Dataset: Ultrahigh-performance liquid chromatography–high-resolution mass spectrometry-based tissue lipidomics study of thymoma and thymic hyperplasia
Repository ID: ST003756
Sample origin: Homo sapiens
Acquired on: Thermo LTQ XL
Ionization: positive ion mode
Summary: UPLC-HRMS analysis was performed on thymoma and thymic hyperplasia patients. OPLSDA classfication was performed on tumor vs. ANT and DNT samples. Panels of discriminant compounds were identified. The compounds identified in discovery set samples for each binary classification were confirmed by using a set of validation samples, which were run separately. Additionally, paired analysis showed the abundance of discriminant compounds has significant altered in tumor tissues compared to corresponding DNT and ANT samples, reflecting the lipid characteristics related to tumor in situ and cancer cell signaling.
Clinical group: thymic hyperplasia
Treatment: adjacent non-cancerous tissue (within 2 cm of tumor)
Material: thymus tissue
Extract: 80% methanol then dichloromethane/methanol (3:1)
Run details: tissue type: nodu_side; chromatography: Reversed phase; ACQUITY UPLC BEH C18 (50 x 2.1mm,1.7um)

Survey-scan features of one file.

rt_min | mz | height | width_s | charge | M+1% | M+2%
0.59 | 318.282 | 1.6e4 | 5 | - | - | -
0.59 | 421.290 | 1.6e4 | 7 | - | - | -
0.59 | 421.294 | 1.5e4 | 8 | - | - | -
0.59 | 824.598 | 1.4e4 | 5 | - | - | -
0.59 | 394.264 | 1.1e4 | 4 | - | - | -
0.59 | 751.519 | 1.0e4 | 6 | - | - | -
0.59 | 789.480 | 1.0e4 | 6 | - | - | -
0.59 | 450.378 | 9.7e3 | 8 | - | - | -
0.59 | 177.127 | 9.1e3 | 8 | - | - | -
0.59 | 260.259 | 8.2e3 | 6 | - | - | -
0.60 | 846.456 | 4.2e4 | 8 | - | - | -
0.60 | 1143.788 | 3.3e4 | 6 | 1 | 66 | -
0.60 | 660.446 | 1.7e4 | 6 | 1 | 63 | -
0.60 | 446.255 | 1.2e4 | 8 | - | - | -
0.60 | 503.310 | 1.0e4 | 8 | - | - | -
0.60 | 338.329 | 9.9e3 | 14 | - | - | -
0.60 | 119.083 | 8.6e3 | 7 | - | - | -
0.60 | 315.524 | 8.1e3 | 10 | - | - | -
0.60 | 407.301 | 8.0e3 | 5 | - | - | -
0.60 | 392.290 | 7.8e3 | 5 | - | - | -
0.60 | 135.079 | 6.9e3 | 5 | - | - | -
0.62 | 198.285 | 4.6e4 | 7 | - | - | -
0.62 | 693.550 | 3.5e4 | 5 | 1 | 43 | -
0.62 | 200.150 | 3.0e4 | 7 | - | - | -
0.62 | 275.283 | 2.8e4 | 8 | - | - | -
0.62 | 483.247 | 2.6e4 | 12 | 1 | 51 | -
0.62 | 1024.777 | 2.5e4 | 5 | 1 | 68 | -
0.62 | 273.494 | 1.9e4 | 10 | - | - | -
0.62 | 851.396 | 1.8e4 | 5 | - | - | -
0.62 | 1143.810 | 1.6e4 | 6 | 1 | 73 | -
0.62 | 1171.823 | 1.5e4 | 7 | 1 | 82 | -
0.62 | 437.201 | 1.4e4 | 7 | - | - | -
0.62 | 376.246 | 1.3e4 | 5 | - | - | -
0.62 | 632.254 | 1.2e4 | 11 | 1 | 58 | -
0.62 | 478.320 | 1.1e4 | 5 | - | - | -
0.62 | 241.570 | 1.1e4 | 10 | - | - | -
0.62 | 531.236 | 1.1e4 | 11 | - | - | -
0.62 | 363.335 | 9.2e3 | 10 | - | - | -
0.62 | 338.333 | 9.2e3 | 7 | - | - | -
0.62 | 793.133 | 7.3e3 | 4 | - | - | -
0.63 | 644.451 | 4.6e4 | 5 | 1 | 40 | -
0.63 | 393.304 | 4.1e4 | 9 | - | - | -
0.63 | 732.502 | 3.5e4 | 6 | 1 | 45 | -
0.63 | 605.498 | 2.7e4 | 6 | 1 | 45 | -
0.63 | 376.250 | 2.1e4 | 9 | 1 | 35 | -
0.63 | 393.255 | 2.0e4 | 9 | - | - | -
0.63 | 108.061 | 1.8e4 | 8 | - | - | -
0.63 | 429.458 | 1.7e4 | 13 | - | - | -
0.63 | 449.358 | 1.6e4 | 8 | - | - | -
0.63 | 483.253 | 1.6e4 | 6 | - | - | -
0.63 | 265.087 | 1.5e4 | 7 | - | - | -
0.63 | 800.594 | 1.5e4 | 12 | - | - | -
0.63 | 818.409 | 1.5e4 | 7 | 1 | 81 | -
0.63 | 966.281 | 1.4e4 | 10 | - | - | -
0.63 | 302.170 | 1.2e4 | 6 | - | - | -
0.63 | 115.069 | 1.2e4 | 10 | - | - | -
0.63 | 621.285 | 9.6e3 | 10 | - | - | -
0.63 | 618.418 | 9.3e3 | 13 | - | - | -
0.63 | 361.227 | 9.1e3 | 4 | - | - | -
0.63 | 829.528 | 8.6e3 | 8 | - | - | -
0.63 | 752.518 | 7.4e3 | 6 | - | - | -
0.64 | 116.053 | 2.7e4 | 7 | - | - | -
0.64 | 621.274 | 2.3e4 | 10 | 1 | 39 | -
0.64 | 463.277 | 1.2e4 | 10 | - | - | -
0.64 | 437.311 | 1.2e4 | 10 | - | - | -
0.64 | 641.534 | 1.1e4 | 7 | - | - | -
0.64 | 238.095 | 1.0e4 | 10 | - | - | -
0.64 | 463.363 | 9.9e3 | 9 | - | - | -
0.64 | 457.355 | 9.8e3 | 6 | - | - | -
0.64 | 291.181 | 9.5e3 | 6 | - | - | -
0.64 | 588.716 | 8.7e3 | 7 | - | - | -
0.66 | 432.268 | 3.0e4 | 8 | - | - | -
0.66 | 274.251 | 2.7e4 | 9 | - | - | -
0.66 | 266.285 | 2.6e4 | 6 | - | - | -
0.66 | 274.246 | 2.3e4 | 8 | - | - | -
0.66 | 409.280 | 2.2e4 | 7 | - | - | -
0.66 | 460.303 | 1.8e4 | 11 | - | - | -
0.66 | 318.320 | 1.7e4 | 7 | - | - | -
0.66 | 785.505 | 1.6e4 | 7 | 2 | 66 | -
0.66 | 632.457 | 1.2e4 | 7 | - | - | -
0.66 | 675.942 | 1.1e4 | 8 | - | - | -
0.66 | 396.294 | 8.2e3 | 9 | - | - | -
0.66 | 807.530 | 7.9e3 | 5 | - | - | -
0.67 | 244.264 | 3.8e4 | 8 | - | - | -
0.67 | 198.291 | 3.7e4 | 4 | - | - | -
0.67 | 397.269 | 3.3e4 | 7 | 1 | 20 | -
0.67 | 186.222 | 3.1e4 | 8 | - | - | -
0.67 | 500.378 | 3.1e4 | 9 | 1 | 24 | -
0.67 | 544.404 | 2.6e4 | 6 | - | - | -
0.67 | 200.151 | 2.2e4 | 9 | - | - | -
0.67 | 741.478 | 1.9e4 | 7 | 2 | 71 | -
0.67 | 437.175 | 1.7e4 | 7 | - | - | -
0.67 | 697.451 | 1.7e4 | 8 | 2 | 77 | -
0.67 | 377.264 | 1.6e4 | 4 | - | - | -
0.67 | 429.463 | 1.5e4 | 10 | - | - | -
0.67 | 807.514 | 1.4e4 | 6 | 2 | 116 | -
0.67 | 267.983 | 1.2e4 | 5 | - | - | -
0.67 | 502.279 | 1.1e4 | 11 | - | - | -
0.67 | 609.399 | 1.1e4 | 6 | - | - | -
0.67 | 686.460 | 1.1e4 | 5 | - | - | -
0.67 | 198.209 | 7.4e3 | 7 | - | - | -
0.67 | 270.243 | 5.4e3 | 10 | - | - | -
0.69 | 353.985 | 2.8e4 | 4 | - | - | -
0.69 | 450.203 | 2.3e4 | 6 | - | - | -
0.69 | 400.051 | 2.2e4 | 5 | - | - | -
0.69 | 588.430 | 2.1e4 | 7 | - | - | -
0.69 | 665.535 | 1.9e4 | 5 | 1 | 37 | -
0.69 | 763.491 | 1.6e4 | 8 | 2 | 70 | -
0.69 | 345.204 | 1.5e4 | 6 | - | - | -
0.69 | 200.237 | 1.4e4 | 6 | - | - | -
0.69 | 329.230 | 1.3e4 | 5 | - | - | -
0.69 | 653.425 | 1.2e4 | 11 | 2 | 115 | -
0.69 | 274.320 | 1.2e4 | 4 | - | - | -
0.69 | 416.223 | 1.1e4 | 9 | - | - | -
0.69 | 631.414 | 1.1e4 | 5 | - | - | -
0.69 | 299.054 | 1.1e4 | 5 | - | - | -
0.69 | 355.981 | 9.3e3 | 5 | - | - | -
0.69 | 452.201 | 7.7e3 | 4 | - | - | -
0.69 | 283.019 | 7.3e3 | 18 | - | - | -
0.69 | 343.295 | 6.7e3 | 6 | - | - | -
0.69 | 723.296 | 6.1e3 | 4 | - | - | -
0.69 | 354.994 | 5.9e3 | 7 | - | - | -
0.69 | 716.509 | 5.0e3 | 6 | - | - | -
0.69 | 488.261 | 4.9e3 | 5 | - | - | -
0.70 | 294.207 | 1.7e4 | 5 | - | - | -
0.70 | 478.234 | 1.3e4 | 5 | - | - | -
0.70 | 719.464 | 1.3e4 | 9 | 2 | 116 | -
0.70 | 675.438 | 1.2e4 | 9 | - | - | -
0.70 | 294.243 | 8.9e3 | 11 | - | - | -
0.70 | 301.178 | 8.3e3 | 6 | - | - | -
0.70 | 414.225 | 5.1e3 | 9 | - | - | -
0.72 | 322.238 | 8.9e3 | 5 | - | - | -
0.74 | 314.342 | 3.2e4 | 6 | - | - | -
0.74 | 198.288 | 2.0e4 | 11 | - | - | -
0.74 | 397.200 | 2.0e4 | 6 | - | - | -
0.74 | 442.258 | 1.6e4 | 7 | 1 | 43 | -
0.74 | 227.165 | 1.5e4 | 14 | - | - | -
0.74 | 376.321 | 1.5e4 | 7 | - | - | -
0.74 | 664.460 | 1.0e4 | 5 | - | - | -
0.74 | 269.248 | 7.8e3 | 7 | - | - | -
0.74 | 704.515 | 6.6e3 | 4 | - | - | -
0.74 | 402.046 | 5.8e3 | 5 | - | - | -
0.74 | 286.238 | 5.4e3 | 8 | - | - | -
0.75 | 576.410 | 4.0e4 | 7 | 1 | 28 | -
0.75 | 134.063 | 2.3e4 | 6 | - | - | -
0.75 | 620.435 | 1.7e4 | 6 | 1 | 46 | -
0.75 | 328.357 | 1.7e4 | 5 | - | - | -
0.75 | 258.280 | 1.7e4 | 7 | - | - | -
0.75 | 366.285 | 1.6e4 | 6 | - | - | -
0.75 | 338.290 | 1.2e4 | 6 | - | - | -
0.75 | 390.337 | 1.2e4 | 4 | - | - | -
0.75 | 564.295 | 9.2e3 | 7 | - | - | -
0.75 | 531.356 | 8.5e3 | 5 | - | - | -
0.75 | 294.264 | 6.6e3 | 8 | - | - | -
0.75 | 797.311 | 5.8e3 | 4 | - | - | -
0.75 | 465.260 | 5.1e3 | 5 | - | - | -
0.75 | 748.543 | 5.1e3 | 5 | - | - | -
0.77 | 205.086 | 4.1e4 | 6 | - | - | -
0.77 | 332.331 | 2.9e4 | 13 | 1 | 23 | -
0.77 | 528.409 | 2.9e4 | 6 | 1 | 21 | -
0.77 | 301.142 | 2.6e4 | 5 | - | - | -
0.77 | 389.111 | 1.9e4 | 6 | - | - | -
0.77 | 259.191 | 1.5e4 | 7 | - | - | -
0.77 | 506.252 | 1.4e4 | 5 | - | - | -
0.77 | 616.461 | 1.4e4 | 7 | 1 | 36 | -
0.77 | 286.275 | 1.4e4 | 8 | - | - | -
0.77 | 322.275 | 1.4e4 | 6 | - | - | -
0.77 | 267.173 | 1.2e4 | 5 | - | - | -
0.77 | 392.315 | 1.2e4 | 6 | - | - | -
0.77 | 317.115 | 1.2e4 | 5 | - | - | -
0.77 | 824.548 | 1.1e4 | 8 | 1 | 40 | -
0.77 | 660.488 | 9.0e3 | 6 | - | - | -
0.77 | 443.673 | 8.8e3 | 5 | - | - | -
0.77 | 265.144 | 8.8e3 | 7 | - | - | -
0.77 | 516.388 | 8.7e3 | 5 | - | - | -
0.77 | 302.316 | 7.7e3 | 6 | - | - | -
0.77 | 245.175 | 7.6e3 | 7 | - | - | -
0.77 | 322.259 | 7.1e3 | 6 | - | - | -
0.77 | 449.286 | 5.8e3 | 6 | - | - | -
0.78 | 484.384 | 4.4e4 | 6 | 1 | 17 | -
0.78 | 472.362 | 4.4e4 | 6 | 1 | 17 | -
0.78 | 232.207 | 3.3e4 | 6 | - | - | -
0.78 | 272.296 | 1.7e4 | 9 | - | - | -
0.78 | 572.435 | 1.5e4 | 7 | 1 | 44 | -
0.78 | 799.328 | 1.4e4 | 7 | 1 | 46 | -
0.78 | 780.522 | 1.0e4 | 8 | - | - | -
0.78 | 509.343 | 9.2e3 | 6 | - | - | -
0.78 | 321.149 | 8.9e3 | 5 | - | - | -
0.78 | 370.331 | 8.2e3 | 8 | - | - | -
0.78 | 487.329 | 8.0e3 | 6 | - | - | -
0.78 | 312.254 | 7.4e3 | 4 | - | - | -
0.78 | 314.306 | 6.2e3 | 11 | - | - | -
0.78 | 318.241 | 5.9e3 | 5 | - | - | -
0.78 | 371.327 | 4.7e3 | 5 | - | - | -
0.78 | 175.164 | 4.1e3 | 28 | - | - | -
0.78 | 353.315 | 3.5e3 | 8 | - | - | -
0.80 | 354.337 | 2.7e4 | 6 | 1 | 17 | -
0.80 | 502.291 | 2.6e4 | 6 | 1 | 22 | -
0.80 | 284.295 | 1.7e4 | 7 | - | - | -
0.80 | 520.338 | 1.5e4 | 6 | - | - | -
